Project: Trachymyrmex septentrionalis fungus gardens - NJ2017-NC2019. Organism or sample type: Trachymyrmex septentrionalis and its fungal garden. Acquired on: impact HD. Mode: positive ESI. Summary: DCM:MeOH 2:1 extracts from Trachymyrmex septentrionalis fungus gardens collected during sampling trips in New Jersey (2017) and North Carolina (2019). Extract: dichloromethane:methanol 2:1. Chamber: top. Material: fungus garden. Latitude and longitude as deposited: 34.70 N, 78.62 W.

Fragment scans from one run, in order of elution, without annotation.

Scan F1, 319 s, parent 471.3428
[119.0588, 15] [121.0741, 13] [133.0762, 11] [135.0928, 18] [149.1106, 11] [161.1130, 10] [173.1112, 13] [175.1273, 22] [187.1282, 11] [189.1441, 35] [217.1421, 17] [233.1387, 12] [235.1539, 40] [271.1947, 11] [317.2023, 28] [423.3209, 15] [469.3279, 100] [471.3434, 53]

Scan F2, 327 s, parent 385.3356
[83.0548, 8] [95.0559, 12] [96.0515, 8] [97.0355, 14] [97.0724, 11] [109.0745, 11] [121.0750, 9] [130.0247, 18] [148.0380, 12] [149.1095, 9] [268.2874, 100] [269.2900, 20] [282.3045, 8] [292.2875, 32] [293.2898, 10] [310.2991, 61] [311.2983, 22] [385.3335, 22]

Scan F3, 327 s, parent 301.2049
[91.0240, 6] [95.0567, 6] [105.0407, 5] [109.0738, 11] [117.0436, 23] [131.0605, 44] [133.0766, 100] [134.0808, 7] [143.0629, 12] [145.0778, 9] [147.0932, 11] [157.0789, 5] [159.0966, 29] [171.0980, 6] [173.1128, 25] [185.1141, 8] [199.1306, 9] [213.1463, 5]

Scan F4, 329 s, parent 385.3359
[83.0547, 13] [95.0559, 7] [96.0526, 9] [97.0361, 12] [103.0222, 9] [107.0588, 7] [109.0732, 11] [123.0903, 7] [130.0255, 12] [148.0369, 10] [149.1091, 11] [268.2870, 100] [269.2899, 19] [292.2886, 33] [293.2804, 13] [310.2995, 54] [311.3007, 27] [385.3350, 17]

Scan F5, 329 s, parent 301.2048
[91.0235, 7] [105.0426, 6] [109.0741, 12] [117.0433, 20] [129.0465, 5] [131.0609, 24] [133.0767, 100] [134.0799, 9] [143.0622, 11] [145.0776, 9] [147.0957, 6] [157.0816, 7] [159.0955, 34] [160.0985, 5] [171.0984, 4] [173.1123, 37] [185.1132, 15] [199.1323, 5]

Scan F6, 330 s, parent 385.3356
[81.0382, 7] [83.0551, 10] [95.0557, 12] [97.0356, 15] [97.0727, 8] [103.0221, 7] [109.0736, 14] [111.0888, 9] [121.0751, 11] [123.0900, 10] [149.1092, 8] [268.2871, 100] [269.2908, 16] [292.2883, 27] [293.2695, 10] [310.3004, 58] [311.2974, 19] [385.3340, 25]

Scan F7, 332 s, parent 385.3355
[95.0568, 19] [96.0533, 10] [97.0361, 23] [97.0732, 14] [103.0209, 8] [107.0575, 8] [109.0734, 12] [111.0897, 9] [149.1097, 8] [268.2864, 100] [269.2898, 18] [282.3039, 9] [292.2870, 28] [293.2791, 12] [310.2985, 54] [311.2967, 25] [312.2958, 9] [385.3358, 23]

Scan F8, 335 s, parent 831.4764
[109.0752, 2] [151.0524, 2] [165.1056, 2] [184.0546, 33] [191.0880, 2] [239.1631, 2] [313.2649, 5] [493.3882, 2] [507.4037, 1] [575.2339, 4] [659.3652, 5] [660.3544, 1] [669.4217, 3] [670.4258, 1] [816.5560, 2] [829.4228, 2] [829.5182, 3] [831.4762, 100]

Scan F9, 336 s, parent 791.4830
[97.0719, 7] [137.0725, 8] [155.0861, 9] [173.0959, 13] [184.0538, 69] [229.1283, 16] [299.1399, 10] [313.2637, 100] [314.2670, 18] [355.1664, 6] [373.1784, 48] [374.1870, 9] [467.3683, 92] [468.3731, 41] [611.4161, 33] [612.4189, 13] [613.4206, 7] [789.4949, 8]

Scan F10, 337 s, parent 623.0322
[289.9315, 7] [290.9178, 5] [331.9438, 12] [351.9501, 9] [393.9636, 20] [395.9587, 5] [413.9699, 13] [415.9664, 13] [455.9820, 16] [457.9785, 7] [475.9901, 21] [477.9859, 35] [540.0040, 98] [541.0048, 12] [545.2166, 8] [558.0161, 28] [605.2386, 7] [623.0314, 100]

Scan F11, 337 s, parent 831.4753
[149.0363, 3] [151.0550, 4] [157.0815, 3] [163.0510, 3] [181.1021, 3] [184.0535, 69] [185.0582, 7] [255.1504, 8] [277.2065, 3] [313.2618, 8] [331.1457, 3] [467.3809, 3] [493.3849, 6] [575.2295, 7] [659.3583, 7] [828.5406, 5] [829.5152, 6] [831.4772, 100]

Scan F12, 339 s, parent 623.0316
[289.9300, 7] [331.9441, 8] [351.9506, 8] [353.9466, 5] [393.9629, 23] [395.9574, 4] [413.9719, 14] [415.9668, 11] [455.9838, 17] [457.9797, 5] [475.9896, 20] [477.9853, 37] [540.0038, 92] [541.0057, 10] [545.2148, 7] [558.0147, 32] [605.2404, 5] [623.0322, 100]
